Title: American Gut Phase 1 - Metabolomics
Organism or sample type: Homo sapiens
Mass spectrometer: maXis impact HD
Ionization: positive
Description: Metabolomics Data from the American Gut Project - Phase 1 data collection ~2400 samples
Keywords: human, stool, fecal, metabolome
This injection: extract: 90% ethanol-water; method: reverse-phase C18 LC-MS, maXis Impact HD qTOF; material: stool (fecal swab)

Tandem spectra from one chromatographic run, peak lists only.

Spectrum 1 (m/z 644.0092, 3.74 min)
mass|norm. int.
166.9237|6
202.0970|7
214.1017|5
237.0390|5
244.9498|5
277.9664|4
317.1424|3
329.0165|5
329.9498|5
338.9768|7
355.2096|5
361.0294|5
391.0355|5
412.0252|4
455.9879|5
478.0522|4
517.9960|4
522.9884|4
532.9861|4
562.9842|4
581.9932|5
583.1513|5
597.0098|4
599.2443|9
602.0279|18
603.0088|4
618.7330|4
629.1800|4
636.4276|5
641.0125|26
641.2606|6
641.5095|5
644.0144|100

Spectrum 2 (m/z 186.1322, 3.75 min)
mass|norm. int.
75.0267|8
85.1022|8
89.0402|7
93.0383|6
96.9967|6
128.9508|8
145.1015|22
147.0990|7
153.9563|13
158.9307|6
160.9663|7
163.1128|100
164.1052|6
164.9955|18
165.1115|9
181.0969|8
181.1260|26
181.9407|13

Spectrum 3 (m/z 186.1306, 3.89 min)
mass|norm. int.
77.0068|9
79.0172|6
93.0374|11
99.0573|5
121.0639|6
127.0939|21
129.0906|4
132.9625|5
137.9587|4
140.9995|7
145.1034|20
149.9627|4
163.1147|100
164.1116|10
167.1093|6
168.1041|4
181.1245|25
182.1202|5
186.1309|41

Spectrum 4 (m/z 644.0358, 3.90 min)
mass|norm. int.
136.9182|49
140.9583|49
177.0229|74
213.9618|43
218.0437|49
229.0661|40
247.9379|45
268.9231|60
316.9399|51
324.1322|72
331.1875|49
406.8490|38
455.9917|43
472.9871|40
475.9890|38
506.8205|85
518.0195|70
534.5815|47
544.0415|45
563.1012|43
582.0231|43
586.1879|38
588.9869|43
589.4592|53
592.7893|34
606.1608|53
632.9202|34
640.9905|100
641.5182|40
642.4984|60

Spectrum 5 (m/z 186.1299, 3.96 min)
mass|norm. int.
75.0267|13
79.0236|6
89.0426|11
102.0724|6
119.0559|6
127.0957|5
141.1306|6
145.1035|30
147.1003|5
161.0470|8
162.9969|6
163.1147|100
163.9379|4
177.0188|7
181.1317|16
186.1289|17

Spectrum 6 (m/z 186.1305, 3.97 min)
mass|norm. int.
75.0269|5
79.0253|6
94.0375|5
98.9788|5
100.9156|6
107.0500|7
114.9226|4
117.9805|5
120.9775|5
127.0916|21
134.0172|6
135.0426|6
140.8363|5
145.1026|4
146.9621|4
147.1024|4
161.9735|6
162.0116|9
163.1137|100
163.9459|6
181.1225|44
181.9483|9
183.9832|7
186.1303|37

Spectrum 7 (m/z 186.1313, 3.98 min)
mass|norm. int.
75.0284|15
79.0205|7
98.9749|5
103.0556|6
107.0580|7
117.9835|4
127.0998|6
128.0995|5
145.1039|23
148.0323|6
149.0103|4
162.0032|5
163.1139|100
176.9386|5
177.0171|7
181.1235|25

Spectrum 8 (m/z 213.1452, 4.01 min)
mass|norm. int.
88.9383|7
123.1216|9
143.9961|5
148.9352|6
188.9798|7
190.0000|5
191.0516|5
196.0871|6
196.1283|11
196.1716|8
213.1466|100

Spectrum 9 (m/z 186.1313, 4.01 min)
mass|norm. int.
75.0255|6
87.0284|5
89.0432|8
99.0606|9
117.9580|7
122.8978|5
128.9464|8
129.9532|6
143.9809|7
145.1059|18
146.1007|10
156.9893|8
163.1149|100
181.1226|30
186.1344|12

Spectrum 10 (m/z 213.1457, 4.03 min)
mass|norm. int.
128.0340|5
131.9320|14
143.9972|12
194.0869|7
205.0044|7
213.1455|100

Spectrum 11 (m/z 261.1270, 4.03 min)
mass|norm. int.
165.0847|81
174.0763|81
186.9557|43
188.9280|84
189.0469|62
191.0880|92
200.0941|100
219.1073|84
230.0967|49
244.1145|68
255.9714|68

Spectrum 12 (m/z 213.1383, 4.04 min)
mass|norm. int.
113.0955|28
131.9263|34
142.0770|54
144.0007|84
149.9368|43
151.0656|37
170.9990|29
183.0574|37
192.0350|49
195.1229|100
196.1372|63

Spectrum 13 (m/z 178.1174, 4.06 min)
mass|norm. int.
103.0065|7
119.0512|5
126.9619|5
128.9449|9
137.9627|6
149.0120|5
169.0103|7
178.1208|100

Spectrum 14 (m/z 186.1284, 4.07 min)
mass|norm. int.
75.0277|5
89.0424|4
93.0357|6
95.0152|7
123.1180|6
127.0941|17
145.1030|21
163.1144|100
181.1243|53
182.1259|4
184.0118|5
186.1314|21

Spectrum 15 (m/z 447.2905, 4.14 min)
mass|norm. int.
86.0991|8
112.9726|8
167.0663|16
173.1356|9
178.1258|11
181.0165|6
191.1081|6
194.8715|7
219.0707|11
245.0032|8
275.0600|6
300.0007|8
312.8106|7
319.0065|7
338.8466|6
341.2345|9
353.6812|6
361.1597|6
370.3583|10
389.0411|18
390.2468|6
398.0848|8
401.0052|6
404.7502|6
405.2909|8
421.2183|8
434.4920|6
447.2888|100

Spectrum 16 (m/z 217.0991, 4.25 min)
mass|norm. int.
119.0633|11
141.0037|7
143.9730|6
154.9438|13
167.0179|9
174.0194|10
212.9977|9
217.1021|100

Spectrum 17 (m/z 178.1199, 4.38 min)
mass|norm. int.
91.0568|6
97.9892|5
119.0461|11
123.0845|6
131.0824|5
149.0107|12
159.0015|6
159.0741|5
164.1113|6
171.9512|6
172.9541|8
178.1221|100

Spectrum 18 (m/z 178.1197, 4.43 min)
mass|norm. int.
74.9297|5
97.9932|8
112.8552|4
116.9753|7
119.0492|33
132.0946|4
178.1228|100

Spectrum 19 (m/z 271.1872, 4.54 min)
mass|norm. int.
77.0054|9
99.0469|8
140.0625|9
160.0067|7
195.0273|9
195.1566|5
208.1135|9
229.1040|9
235.8823|6
267.0083|7
271.1844|100

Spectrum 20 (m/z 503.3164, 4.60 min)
mass|norm. int.
115.9589|5
117.0948|9
162.9952|6
187.0230|6
229.0764|6
285.1404|8
304.8266|8
328.9113|9
329.0214|5
390.9784|8
408.9601|10
421.0077|8
429.1882|7
442.3267|7
455.9916|6
485.2960|10
503.3145|100

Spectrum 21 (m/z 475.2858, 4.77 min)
mass|norm. int.
134.9241|6
222.0467|7
235.9608|5
243.0004|8
249.1843|5
255.0468|5
268.8856|9
308.8751|7
311.0919|5
318.9456|8
342.9302|5
361.2025|7
386.1816|5
387.1883|10
391.0340|9
407.1189|5
419.4404|6
423.0145|5
429.2777|9
429.8271|5
435.9070|5
471.3614|6
473.3413|6
475.2846|100

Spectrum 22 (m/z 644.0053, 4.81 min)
mass|norm. int.
173.0177|6
179.0154|9
187.0214|6
230.9572|12
265.1625|7
266.0361|8
286.0605|7
293.0118|6
296.0017|6
358.7923|9
371.9776|9
381.0128|10
389.0108|7
407.8899|7
470.9275|6
485.1136|8
517.9948|7
519.8137|5
520.3493|11
557.0099|8
559.8740|7
561.9324|7
563.4449|12
569.9719|9
590.8511|6
593.1266|7
597.8871|6
600.9318|8
600.9879|7
602.0225|7
620.9650|8
621.2903|6
641.0053|8
644.0132|100

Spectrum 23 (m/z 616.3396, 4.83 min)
mass|norm. int.
147.9520|15
167.9379|17
182.9633|15
212.9158|19
226.9332|18
229.9263|13
243.9428|65
244.9277|32
245.9379|100
246.9188|97
247.9316|38
252.9256|16
263.9447|24
267.9381|25
269.9373|34
270.0013|12
274.9294|29
285.9557|42
286.0724|13
287.9443|28
288.9294|16
290.9230|37
309.9499|17
311.9483|20
313.2701|16
331.9516|45
349.9668|29
351.9622|22
352.9498|21
391.9700|12
393.9723|46
455.9897|36
457.9841|15
475.9958|35
477.9908|22
540.0023|24

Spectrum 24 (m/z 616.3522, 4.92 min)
mass|norm. int.
185.9475|38
191.9569|27
204.9721|31
207.9165|28
210.9217|39
227.9255|26
228.9085|31
232.9201|40
241.9498|28
243.9408|68
245.9360|100
246.9171|41
247.9339|29
248.9162|42
250.9106|38
254.9226|34
266.9225|28
267.9408|32
269.9362|52
274.9328|26
286.0731|89
287.9487|43
289.9330|29
290.9268|25
291.9420|26
309.9505|27
311.9467|39
329.9557|22
331.9530|43
351.9604|54
391.9753|43
393.9673|61
413.9826|43
415.9707|35
455.9877|28
540.0039|82

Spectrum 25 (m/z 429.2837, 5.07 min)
mass|norm. int.
83.0884|10
111.0035|11
126.0444|12
136.9158|11
159.0021|8
192.8847|6
268.8358|9
277.1076|8
387.2043|6
405.7945|8
409.1856|5
415.2104|6
424.4692|7
427.3006|6
429.2818|100

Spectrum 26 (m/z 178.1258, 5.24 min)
mass|norm. int.
91.0530|4
117.0629|5
119.0502|28
120.0489|5
122.0977|5
125.9624|6
136.9295|3
149.0089|4
149.9409|3
162.9933|4
178.1219|100

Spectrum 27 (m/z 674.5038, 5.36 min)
mass|norm. int.
117.0915|32
175.1256|13
194.9667|19
233.1714|10
233.9160|10
248.9100|13
273.1441|13
300.9364|11
319.0110|10
349.2526|16
375.1452|16
425.3022|18
425.3875|18
459.0192|10
500.4638|14
534.3408|10
535.9067|11
545.0347|10
620.0229|20
657.4662|11
657.4969|12
659.4884|10
674.5106|100

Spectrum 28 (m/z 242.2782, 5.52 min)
mass|norm. int.
85.1026|100
86.1098|15
96.9362|24
101.0700|14
124.0362|39
196.2180|18
218.1277|28
228.9859|40

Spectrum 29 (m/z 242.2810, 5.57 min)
mass|norm. int.
135.1180|6
135.9656|7
175.0362|9
178.8922|4
181.0417|5
219.0302|12
219.1245|6
220.0378|4
242.2842|100

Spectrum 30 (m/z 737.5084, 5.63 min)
mass|norm. int.
203.1146|3
203.7978|2
205.1881|1
230.0809|2
264.2623|1
269.1193|1
299.2500|1
349.7136|1
381.2418|1
468.0314|1
518.0276|1
520.0673|1
547.3658|1
550.1000|1
609.0161|1
622.4313|1
628.4153|1
641.9742|1
644.0194|2
649.9877|1
674.0103|1
679.4666|2
679.9668|2
688.0801|1
697.0051|1
717.3796|1
734.5469|2
735.5456|1
737.5029|100

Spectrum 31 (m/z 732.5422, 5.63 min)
mass|norm. int.
117.0890|76
175.0382|48
175.1324|100
300.9100|43
307.2088|50
308.2592|64
349.2585|45
353.0154|57
371.1658|45
382.9824|38
403.2258|40
505.3434|40
533.6733|43
545.3834|57
622.6940|50
648.9867|48
715.5472|67
729.2285|57

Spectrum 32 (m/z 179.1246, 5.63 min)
mass|norm. int.
116.9744|68
119.0492|100
120.0475|51
172.9537|60
179.1232|83

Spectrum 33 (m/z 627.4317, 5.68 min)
mass|norm. int.
87.0445|5
117.0995|8
170.9700|7
206.9278|5
223.9386|5
229.9163|6
231.1583|5
234.0087|5
239.9408|4
245.9367|14
247.9371|5
249.9802|5
251.9326|6
254.9483|6
261.1762|6
288.9470|6
289.9692|4
303.1131|5
310.9012|4
333.9573|5
345.0822|5
348.2952|5
367.1287|4
392.9899|8
394.9654|5
396.9672|6
413.9672|5
458.9881|5
477.9896|5
540.0101|6
548.6126|7
559.9543|10
624.0357|100
624.9363|6
625.0332|17
625.2473|7

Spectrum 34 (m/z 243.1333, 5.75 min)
mass|norm. int.
85.1008|69
86.1051|40
121.8803|41
155.9428|53
219.1304|46
227.1846|25
243.1358|100

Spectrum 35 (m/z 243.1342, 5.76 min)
mass|norm. int.
85.1036|78
86.1057|100
228.0962|70

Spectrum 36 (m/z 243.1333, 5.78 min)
mass|norm. int.
85.1020|36
123.1143|17
186.2213|15
243.1340|100

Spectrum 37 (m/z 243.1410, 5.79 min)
mass|norm. int.
83.0859|71
86.1064|100
154.9381|96
159.9672|75
189.0095|75
215.9994|87
222.0046|83
241.2378|67

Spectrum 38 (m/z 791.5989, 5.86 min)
mass|norm. int.
115.0711|39
117.0922|59
162.0759|42
169.0421|29
184.0727|64
221.0117|39
233.1746|68
256.1661|32
259.0820|36
265.0201|54
311.0028|34
313.0814|36
327.2468|42
338.9442|29
402.6711|56
445.2047|54
466.3539|41
471.1286|61
530.0717|36
545.0172|31
547.0146|47
605.5360|51
650.2546|36
661.4709|46
708.0253|27
729.9565|53
731.0140|27
763.1074|44
772.0816|39
788.5873|51
791.5961|100

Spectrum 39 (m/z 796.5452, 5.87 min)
mass|norm. int.
117.0928|3
128.9521|2
175.1304|2
207.7641|3
225.1663|3
240.9795|2
259.1212|3
277.9147|3
318.8954|3
389.2593|3
431.3380|4
437.2043|4
476.2625|2
497.0193|3
536.5388|4
569.1752|2
678.9985|2
692.9435|4
705.2203|3
729.9190|2
731.9301|3
760.5612|2
773.0958|2
775.0110|2
776.8822|2
779.1428|2
783.2113|2
792.5925|5
792.9102|3
793.1536|3
794.0467|2
796.5450|100

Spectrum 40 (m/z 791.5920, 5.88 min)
mass|norm. int.
80.9465|25
146.9178|17
151.0233|21
158.1236|24
175.1338|42
178.9932|24
254.1082|19
291.2175|17
367.1085|20
412.8057|27
484.9498|23
490.6616|22
495.3030|17
524.5228|16
686.7109|17
730.9186|15
736.8741|28
749.9850|30
767.3637|15
773.5190|17
773.5649|43
774.5793|21
775.5648|16
782.1168|20
788.5615|21
791.5880|100
